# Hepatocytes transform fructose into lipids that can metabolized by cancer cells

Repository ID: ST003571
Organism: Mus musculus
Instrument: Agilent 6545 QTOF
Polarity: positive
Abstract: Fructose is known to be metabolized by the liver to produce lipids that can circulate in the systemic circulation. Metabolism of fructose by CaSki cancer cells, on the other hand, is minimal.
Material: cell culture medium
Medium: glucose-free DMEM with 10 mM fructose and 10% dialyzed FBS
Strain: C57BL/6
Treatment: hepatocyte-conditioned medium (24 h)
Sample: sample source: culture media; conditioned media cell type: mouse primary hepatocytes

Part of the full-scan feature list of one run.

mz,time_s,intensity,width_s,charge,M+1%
782.6,971,3.2e2,5,-,-
484.4,972,3.5e2,21,-,-
396.9,972,3.4e2,6,-,-
440.4,972,3.0e2,3,-,-
808.7,974,4.9e2,13,-,-
716.4,974,3.8e2,27,-,-
332.3,976,5.2e2,7,-,-
673.5,977,4.3e2,5,-,-
660.5,978,3.7e2,17,-,-
522.6,979,3.8e2,5,-,-
704.5,981,3.8e2,32,-,-
674.6,981,3.0e2,3,-,-
484.4,983,4.6e2,6,-,-
288.9,983,3.2e2,8,-,-
164.9,986,2.9e2,2,-,-
673.5,986,5.0e2,19,-,-
936.6,989,3.7e2,5,-,-
892.5,989,3.2e2,6,-,-
332.3,990,4.2e2,9,-,-
764.6,990,4.9e2,11,-,-
440.4,991,3.0e2,7,-,-
224.9,992,3.9e2,12,-,-
528.4,993,5.1e2,52,-,-
484.4,995,4.0e2,21,-,-
304.3,997,4.1e2,10,-,-
164.9,997,2.8e2,4,-,-
660.5,997,4.0e2,11,-,-
390.4,997,3.3e2,3,-,-
677.6,998,5.1e2,17,-,-
892.5,998,3.3e2,15,-,-
515.4,999,3.8e2,7,-,-
848.5,1000,4.1e2,18,-,-
501.4,1000,2.9e2,6,-,-
440.4,1000,2.7e2,4,-,-
908.6,1001,2.4e2,5,-,-
358.3,1004,4.8e2,4,-,-
418.9,1009,3.1e2,3,-,-
704.5,1009,2.6e2,7,-,-
716.4,1010,2.8e2,7,-,-
164.9,1013,3.1e2,6,-,-
418.9,1016,3.6e2,11,-,-
908.6,1019,2.8e2,2,-,-
288.9,1022,4.0e2,9,-,-
484.4,1022,4.1e2,31,-,-
660.5,1022,3.9e2,19,-,-
716.4,1022,3.9e2,16,-,-
686.6,1023,5.2e2,7,-,-
383.3,1023,4.4e2,6,-,-
751.5,1023,4.2e2,11,-,-
566.6,1023,4.4e2,5,-,-
391.3,1023,3.7e2,8,-,-
746.6,1023,3.6e2,6,-,-
936.6,1023,3.3e2,9,-,-
198.2,1024,4.7e2,5,-,-
892.5,1024,3.9e2,20,-,-
509.5,1024,3.6e2,3,-,-
226.2,1024,2.8e2,4,-,-
212.2,1024,3.5e2,4,-,-
648.6,1024,3.3e2,3,-,-
590.5,1024,3.2e2,3,-,-
184.2,1024,2.9e2,6,-,-
651.6,1025,5.4e2,9,-,-
247.2,1025,3.4e2,6,-,-
427.4,1025,3.4e2,6,-,-
170.2,1026,4.2e2,6,-,-
285.3,1027,4.5e2,6,-,-
156.1,1027,4.2e2,5,-,-
288.9,1031,3.4e2,9,-,-
572.4,1032,4.8e2,94,-,-
864.5,1032,2.7e2,4,-,-
694.5,1034,4.9e2,7,-,-
634.5,1034,4.5e2,7,-,-
501.4,1034,2.9e2,9,-,-
672.4,1034,2.9e2,6,-,-
462.8,1034,3.7e2,8,-,-
780.6,1034,3.4e2,4,-,-
665.6,1035,4.7e2,14,-,-
346.3,1035,4.2e2,5,-,-
708.5,1036,4.8e2,5,-,-
164.9,1037,3.3e2,7,-,-
650.6,1038,5.4e2,4,-,-
792.6,1039,2.6e2,3,-,-
631.5,1039,4.7e2,4,-,-
651.6,1040,3.7e2,7,-,-
716.4,1040,3.6e2,9,-,-
218.1,1040,3.4e2,2,-,-
616.5,1040,5.2e2,186,-,-
286.9,1040,3.2e2,8,-,-
687.6,1044,3.1e2,8,-,-
936.6,1046,2.9e2,7,-,-
462.8,1047,3.8e2,4,-,-
716.4,1049,3.4e2,7,-,-
484.4,1050,4.7e2,27,-,-
892.5,1050,3.4e2,13,-,-
413.4,1051,3.2e2,4,-,-
810.6,1051,3.0e2,2,-,-
440.4,1051,2.7e2,4,-,-
660.5,1051,4.2e2,37,-,-
748.5,1052,3.0e2,9,-,-
217.0,1052,2.9e2,3,-,-
520.4,1053,3.7e2,8,-,-
492.4,1054,3.9e2,4,-,-
199.0,1057,3.5e2,6,-,-
515.4,1057,2.7e2,4,-,-
672.4,1057,2.6e2,3,-,-
440.4,1058,3.1e2,4,-,-
288.9,1059,4.4e2,32,-,-
216.9,1060,3.3e2,6,-,-
936.6,1060,2.3e2,2,-,-
716.4,1061,3.1e2,6,-,-
848.5,1062,4.1e2,94,-,-
284.3,1062,2.8e2,5,-,-
202.9,1063,2.9e2,5,-,-
164.9,1066,2.9e2,4,-,-
716.4,1067,3.4e2,6,-,-
704.5,1070,3.3e2,10,-,-
304.3,1071,3.1e2,3,-,-
1271.5,1071,3.0e2,3,-,-
286.9,1072,3.3e2,3,-,-
748.5,1073,3.4e2,14,-,-
716.4,1074,2.8e2,5,-,-
484.4,1075,3.9e2,16,-,-
660.5,1078,3.7e2,17,-,-
936.6,1079,3.0e2,3,-,-
199.0,1081,3.5e2,14,-,-
765.6,1082,5.5e2,12,-,-
601.4,1083,3.5e2,3,-,-
164.9,1084,3.0e2,3,-,-
216.9,1085,3.0e2,5,-,-
704.5,1087,4.1e2,8,-,-
761.6,1087,3.6e2,3,-,-
744.5,1091,2.6e2,4,-,-
216.9,1092,2.3e2,4,-,-
748.5,1094,2.9e2,4,-,-
288.9,1094,4.7e2,35,-,-
304.3,1095,2.7e2,5,-,-
572.4,1096,5.0e2,118,-,-
704.5,1096,3.4e2,15,-,-
199.0,1098,3.1e2,5,-,-
561.5,1099,4.9e2,5,-,-
660.5,1099,4.0e2,45,-,-
217.0,1099,3.0e2,4,-,-
716.4,1100,3.1e2,7,-,-
892.5,1100,3.0e2,9,-,-
284.3,1100,2.8e2,6,-,-
760.5,1103,5.4e2,170,-,-
748.5,1104,3.0e2,4,-,-
936.6,1105,2.4e2,3,-,-
778.7,1110,3.4e2,8,-,-
716.4,1110,3.1e2,7,-,-
515.4,1110,4.4e2,3,-,-
616.5,1114,4.1e2,15,-,-
788.6,1115,2.9e2,6,-,-
216.9,1117,3.7e2,37,-,-
848.5,1117,4.2e2,35,-,-
484.4,1117,3.7e2,35,-,-
288.9,1118,5.2e2,19,-,-
284.3,1119,3.5e2,7,-,-
374.4,1119,3.9e2,6,-,-
716.4,1120,3.2e2,5,-,-
892.5,1122,3.4e2,14,-,-
704.5,1122,3.3e2,8,-,-
164.9,1123,3.0e2,5,-,-
743.4,1129,4.0e2,5,-,-
770.4,1130,5.4e2,6,-,-
793.6,1130,5.4e2,7,1,49
723.5,1130,4.7e2,8,-,-
607.4,1131,5.1e2,5,-,-
883.4,1131,3.2e2,4,-,-
944.7,1131,3.2e2,2,-,-
688.4,1132,5.3e2,8,-,-
704.5,1133,3.6e2,2,-,-
748.5,1135,2.9e2,18,-,-
610.2,1136,2.8e2,3,-,-
892.5,1137,3.7e2,19,-,-
484.4,1137,3.4e2,8,-,-
559.5,1143,2.4e2,4,-,-
660.5,1143,4.2e2,98,-,-
338.3,1145,5.2e2,122,-,-
177.0,1147,5.2e2,7,-,-
674.6,1147,4.2e2,4,-,-
779.7,1147,3.7e2,3,-,-
792.6,1147,2.8e2,6,-,-
284.3,1148,3.0e2,6,-,-
159.0,1148,4.1e2,15,-,-
716.4,1148,3.3e2,9,-,-
573.4,1150,3.0e2,4,-,-
304.3,1151,3.1e2,4,-,-
722.5,1151,3.7e2,6,-,-
177.0,1151,3.4e2,5,-,-
704.5,1153,4.0e2,33,-,-
797.1,1153,3.0e2,3,-,-
288.9,1154,5.1e2,69,-,-
804.5,1155,3.9e2,15,-,-
216.9,1155,3.5e2,16,-,-
779.8,1157,4.4e2,5,-,-
564.4,1157,4.1e2,4,-,-
674.6,1157,5.3e2,5,-,-
177.0,1159,3.9e2,4,-,-
848.5,1160,4.0e2,11,-,-
892.5,1160,3.4e2,8,-,-
284.3,1161,3.1e2,3,-,-
701.4,1161,2.7e2,6,-,-
440.4,1163,2.9e2,5,-,-
716.4,1164,3.9e2,11,-,-
159.0,1164,4.3e2,18,-,-
766.6,1165,3.4e2,14,-,-
177.0,1166,3.8e2,3,-,-
748.5,1166,3.8e2,4,-,-
680.5,1167,3.2e2,3,-,-
548.5,1170,2.8e2,3,-,-
569.4,1170,3.8e2,3,-,-
589.6,1171,3.7e2,5,-,-
216.9,1178,5.0e2,30,-,-
704.5,1181,3.2e2,14,-,-
892.5,1184,3.9e2,27,-,-
716.4,1185,3.8e2,13,-,-
440.4,1186,3.8e2,3,-,-
748.5,1190,3.5e2,18,-,-
529.5,1191,3.1e2,3,-,-
685.4,1191,3.7e2,3,-,-
596.5,1192,3.3e2,5,-,-
686.2,1193,4.6e2,5,-,-
620.6,1194,4.1e2,5,-,-
484.4,1198,4.7e2,57,-,-
576.5,1198,4.8e2,9,-,-
264.9,1198,4.6e2,8,-,-
760.5,1199,4.2e2,92,-,-
150.1,1199,4.5e2,4,-,-
604.6,1199,3.3e2,4,-,-
619.6,1200,3.7e2,2,-,-
704.5,1200,3.5e2,10,-,-
590.5,1201,3.0e2,5,-,-
664.5,1202,3.4e2,5,-,-
159.0,1202,3.3e2,5,-,-
672.4,1202,3.0e2,5,-,-
440.4,1203,4.0e2,11,-,-
589.5,1204,3.4e2,3,-,-
804.5,1205,5.4e2,76,-,-
369.4,1206,3.8e2,4,-,-
563.4,1207,4.4e2,4,-,-
704.5,1213,3.7e2,10,-,-
243.9,1217,3.2e2,3,-,-
892.5,1218,3.7e2,10,-,-
752.6,1219,3.9e2,17,-,-
704.5,1221,3.5e2,5,-,-
936.6,1221,3.1e2,10,-,-
672.4,1222,2.8e2,4,-,-
864.5,1222,2.6e2,4,-,-
484.4,1223,4.6e2,54,-,-
704.5,1226,3.0e2,8,-,-
685.4,1231,2.6e2,6,-,-
672.5,1233,3.6e2,2,-,-
529.5,1236,5.1e2,5,-,-
892.5,1237,3.9e2,8,-,-
864.5,1238,2.4e2,3,-,-
635.5,1239,3.2e2,3,-,-
802.6,1241,4.0e2,5,-,-
824.6,1241,2.8e2,3,-,-
748.5,1243,3.5e2,3,-,-
792.6,1243,4.2e2,3,-,-
685.4,1243,2.9e2,3,-,-
785.2,1245,3.9e2,3,-,-
864.5,1246,2.5e2,3,-,-
716.4,1247,3.0e2,4,-,-
663.5,1247,3.8e2,23,-,-
752.6,1248,2.5e2,8,-,-
670.6,1248,4.1e2,4,-,-
644.6,1251,5.0e2,6,-,-
216.9,1251,4.5e2,35,-,-
727.6,1251,3.3e2,6,-,-
220.9,1252,4.0e2,36,-,-
892.5,1254,4.0e2,63,-,-
663.5,1255,3.3e2,10,-,-
242.9,1255,2.9e2,5,-,-
704.6,1256,2.5e2,3,-,-
768.7,1257,3.0e2,3,-,-
597.5,1259,4.1e2,2,-,-
936.6,1260,3.4e2,8,-,-
624.6,1260,4.6e2,15,-,-
576.5,1261,4.4e2,5,-,-
744.5,1261,3.7e2,16,-,-
716.4,1264,3.5e2,20,-,-
284.3,1264,3.3e2,10,-,-
722.5,1265,4.8e2,21,1,59
748.5,1265,3.7e2,2,-,-
728.5,1267,5.0e2,13,-,-
743.5,1267,2.7e2,4,-,-
288.9,1270,5.0e2,135,-,-
704.5,1272,5.5e2,70,-,-
748.5,1273,2.4e2,4,-,-
766.5,1275,3.5e2,6,-,-
728.6,1275,4.7e2,8,-,-
766.6,1278,4.6e2,2,-,-
752.6,1278,2.9e2,8,-,-
820.6,1279,5.3e2,12,-,-
369.4,1279,4.3e2,9,-,-
701.5,1279,4.0e2,4,-,-
698.6,1279,3.9e2,5,-,-
719.5,1279,3.2e2,6,-,-
768.7,1279,5.1e2,7,1,68
766.7,1280,5.3e2,3,-,-
716.4,1280,3.2e2,6,-,-
220.9,1280,3.0e2,3,-,-
821.6,1281,3.2e2,10,-,-
782.7,1281,2.3e2,4,-,-
304.3,1284,3.3e2,10,-,-
484.4,1285,4.9e2,78,-,-
216.9,1285,4.8e2,44,-,-
936.6,1285,2.7e2,8,-,-
748.5,1286,4.7e2,26,-,-
722.5,1287,3.3e2,6,-,-
440.4,1290,3.8e2,9,-,-
836.2,1290,5.4e2,5,-,-
304.3,1294,3.5e2,3,-,-
304.3,1299,2.9e2,2,-,-
440.4,1301,3.0e2,3,-,-
663.5,1309,3.1e2,5,-,-
304.3,1311,3.8e2,19,-,-
792.6,1311,3.5e2,3,-,-
748.5,1312,3.0e2,3,-,-
783.6,1313,4.2e2,5,-,-
748.5,1318,3.1e2,3,-,-
383.3,1318,4.7e2,7,-,-
716.4,1318,3.2e2,14,-,-
220.9,1318,2.8e2,3,-,-
792.6,1321,3.0e2,6,-,-
284.3,1323,3.8e2,22,-,-
304.3,1329,3.7e2,6,-,-
738.7,1331,5.4e2,4,-,-
659.5,1331,5.4e2,7,-,-
369.4,1335,4.4e2,21,-,-
216.9,1336,2.8e2,5,-,-
773.6,1338,3.9e2,4,-,-
744.5,1338,2.8e2,7,-,-
716.4,1340,3.7e2,16,-,-
722.5,1347,3.4e2,3,-,-
663.5,1349,4.0e2,6,-,-
757.6,1349,3.5e2,4,-,-
765.7,1350,4.9e2,6,-,-
672.4,1350,3.3e2,2,-,-
295.2,1350,3.2e2,5,-,-
792.6,1350,3.1e2,4,-,-
936.6,1350,2.8e2,5,-,-
440.4,1353,3.3e2,10,-,-
369.3,1356,5.0e2,8,-,-
369.4,1359,3.2e2,2,-,-
700.4,1359,2.9e2,8,-,-
216.9,1364,4.0e2,19,-,-
892.5,1364,3.9e2,60,-,-
663.5,1365,3.0e2,3,-,-
284.3,1365,4.3e2,12,-,-
936.6,1365,3.5e2,7,-,-
693.6,1366,2.8e2,4,-,-
369.4,1367,4.5e2,4,-,-
297.2,1367,3.7e2,3,-,-
279.2,1369,3.5e2,3,-,-
689.6,1369,3.1e2,5,-,-
227.0,1371,4.1e2,14,-,-
371.2,1372,2.4e2,4,-,-
716.4,1373,3.9e2,55,-,-
693.6,1373,4.4e2,8,-,-
792.6,1374,2.8e2,3,-,-
440.4,1374,2.4e2,5,-,-
892.5,1375,4.0e2,63,-,-
936.6,1375,3.2e2,5,-,-
812.6,1375,3.5e2,3,-,-
515.4,1376,3.4e2,5,-,-
700.4,1376,2.5e2,7,-,-
367.3,1380,3.7e2,5,-,-
225.2,1381,2.9e2,3,-,-
744.5,1383,2.4e2,6,-,-
515.4,1383,3.6e2,13,-,-
284.3,1387,3.6e2,11,-,-
663.5,1387,2.6e2,5,-,-
501.4,1388,4.8e2,15,-,-
918.7,1388,3.3e2,9,-,-
925.7,1389,4.3e2,4,-,-
766.7,1391,4.5e2,2,-,-
753.7,1392,5.3e2,5,-,-
369.4,1392,3.5e2,3,-,-
515.4,1393,3.1e2,3,-,-
770.7,1394,5.0e2,5,-,-
440.4,1394,3.2e2,15,-,-
663.5,1398,2.4e2,4,-,-
284.3,1398,3.7e2,7,-,-
896.8,1399,5.2e2,4,1,60
794.7,1399,5.2e2,8,-,-
901.7,1399,4.6e2,2,-,-
799.7,1400,2.9e2,2,-,-
820.7,1401,5.4e2,3,1,62
825.7,1402,3.2e2,5,-,-
257.1,1402,3.0e2,5,-,-
820.7,1403,5.1e2,5,1,66
851.7,1403,2.9e2,5,-,-
1203.3,1404,4.9e2,4,-,-
1202.3,1405,4.1e2,3,-,-
877.7,1406,4.8e2,5,1,64
942.8,1406,4.8e2,3,1,55
898.8,1408,5.2e2,8,-,-
